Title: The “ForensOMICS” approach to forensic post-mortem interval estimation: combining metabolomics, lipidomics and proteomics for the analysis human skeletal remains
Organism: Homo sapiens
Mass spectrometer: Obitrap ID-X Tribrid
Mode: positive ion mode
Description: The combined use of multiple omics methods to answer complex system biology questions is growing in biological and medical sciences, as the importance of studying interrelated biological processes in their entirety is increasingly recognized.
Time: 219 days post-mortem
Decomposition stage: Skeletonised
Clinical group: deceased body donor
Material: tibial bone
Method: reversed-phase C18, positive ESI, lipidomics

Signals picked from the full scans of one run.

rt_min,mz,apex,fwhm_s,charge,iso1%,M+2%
1.11,805.575,2.5e5,12,-,-,-
1.11,684.564,2.4e5,12,-,-,-
1.11,804.607,2.3e5,5,-,-,-
1.11,1097.798,2.1e5,3,-,-,-
1.11,931.639,2.1e5,2,2,57,-
1.11,848.633,1.8e5,2,-,-,-
1.14,511.442,2.7e5,16,-,-,-
1.17,539.051,4.4e5,8,-,-,-
1.21,483.880,2.9e5,9,-,-,-
1.23,663.456,6.6e5,2,-,-,-
1.23,680.481,4.9e5,2,-,-,-
1.29,779.051,1.9e5,6,-,-,-
1.32,695.328,1.9e5,5,-,-,-
1.36,828.092,1.8e5,6,-,-,-
1.37,904.695,5.0e5,9,-,-,-
1.37,660.988,3.4e5,6,-,-,-
1.37,832.638,3.1e5,8,-,-,-
1.37,651.123,2.9e5,4,-,-,-
1.37,880.618,2.9e5,6,-,-,-
1.37,865.598,2.8e5,4,-,-,-
1.37,945.654,2.8e5,3,2,84,-
1.37,728.590,2.7e5,9,-,-,-
1.37,735.025,2.4e5,4,-,-,-
1.37,877.667,2.2e5,4,-,-,-
1.37,1097.799,2.2e5,5,-,-,-
1.37,924.644,2.1e5,7,-,-,-
1.37,845.094,2.0e5,5,-,-,-
1.37,470.854,1.9e5,5,-,-,-
1.38,505.392,7.2e5,25,1,21,-
1.39,665.799,2.5e5,6,3,76,-
1.39,627.104,2.4e5,3,-,-,-
1.39,630.478,2.2e5,3,-,-,-
1.39,727.529,2.2e5,5,-,-,-
1.50,655.082,3.0e5,6,-,-,-
1.51,863.538,7.8e5,5,2,81,-
1.51,885.551,6.4e5,6,2,71,-
1.51,821.572,6.4e5,13,-,-,-
1.51,640.740,5.1e5,6,-,-,-
1.51,1036.774,4.8e5,14,-,-,-
1.51,519.044,4.4e5,12,-,-,-
1.51,621.772,4.3e5,13,-,-,-
1.51,908.067,3.6e5,6,-,-,-
1.51,739.539,3.5e5,2,-,-,-
1.51,842.529,3.3e5,6,-,-,-
1.51,696.014,3.1e5,5,-,-,-
1.51,409.374,2.9e5,6,-,-,-
1.51,674.503,2.5e5,2,-,-,-
1.51,569.070,2.3e5,4,-,-,-
1.51,686.507,2.3e5,13,-,-,-
1.51,669.757,2.2e5,5,-,-,-
1.51,684.766,2.1e5,5,-,-,-
1.51,655.751,2.0e5,4,-,-,-
1.51,849.601,1.8e5,4,-,-,-
1.54,581.704,8.7e5,6,3,87,-
1.55,858.102,9.5e5,10,-,-,-
1.55,466.412,9.1e5,10,1,33,-
1.55,611.390,9.1e5,6,-,-,-
1.55,836.090,9.1e5,10,1,30,-
1.55,596.380,8.3e5,6,3,101,-
1.55,841.525,8.0e5,5,2,83,-
1.55,760.463,7.4e5,3,2,83,-
1.55,505.893,5.9e5,2,-,-,-
1.55,683.001,5.4e5,3,-,-,-
1.55,622.106,5.4e5,4,-,-,-
1.55,625.731,5.1e5,6,3,99,-
1.55,782.476,4.5e5,3,2,60,-
1.55,749.040,4.5e5,7,-,-,-
1.55,611.724,4.5e5,6,-,-,-
1.55,902.129,4.3e5,12,-,-,-
1.55,436.401,4.2e5,3,-,-,-
1.55,679.438,4.0e5,2,-,-,-
1.55,658.477,4.0e5,6,-,-,-
1.55,524.417,4.0e5,6,-,-,-
1.55,620.439,3.8e5,10,-,-,-
1.55,655.416,3.6e5,6,-,-,-
1.55,497.426,3.4e5,9,-,-,-
1.55,541.452,3.3e5,7,-,-,-
1.55,542.338,3.3e5,3,3,52,-
1.55,761.549,3.2e5,4,1,65,-
1.55,598.491,3.0e5,10,-,-,-
1.55,793.066,2.8e5,8,-,-,-
1.55,695.512,2.7e5,4,-,-,-
1.55,822.575,2.7e5,7,-,-,-
1.55,666.133,2.3e5,8,-,-,-
1.55,641.075,2.3e5,5,-,-,-
1.55,670.092,2.2e5,6,-,-,-
1.55,514.377,2.2e5,4,-,-,-
1.55,536.406,2.1e5,6,-,-,-
1.55,391.344,2.0e5,10,-,-,-
1.55,804.606,1.9e5,10,-,-,-
1.55,680.809,1.9e5,4,-,-,-
1.56,378.360,1.0e6,4,1,34,-
1.56,738.450,9.8e5,3,2,55,-
1.56,584.475,9.7e5,9,1,26,-
1.56,478.977,8.7e5,5,3,90,-
1.56,703.542,8.7e5,9,1,22,-
1.56,535.903,8.4e5,3,-,-,-
1.56,510.438,8.3e5,10,-,-,-
1.56,778.048,7.6e5,14,2,71,-
1.56,533.342,6.6e5,6,-,-,-
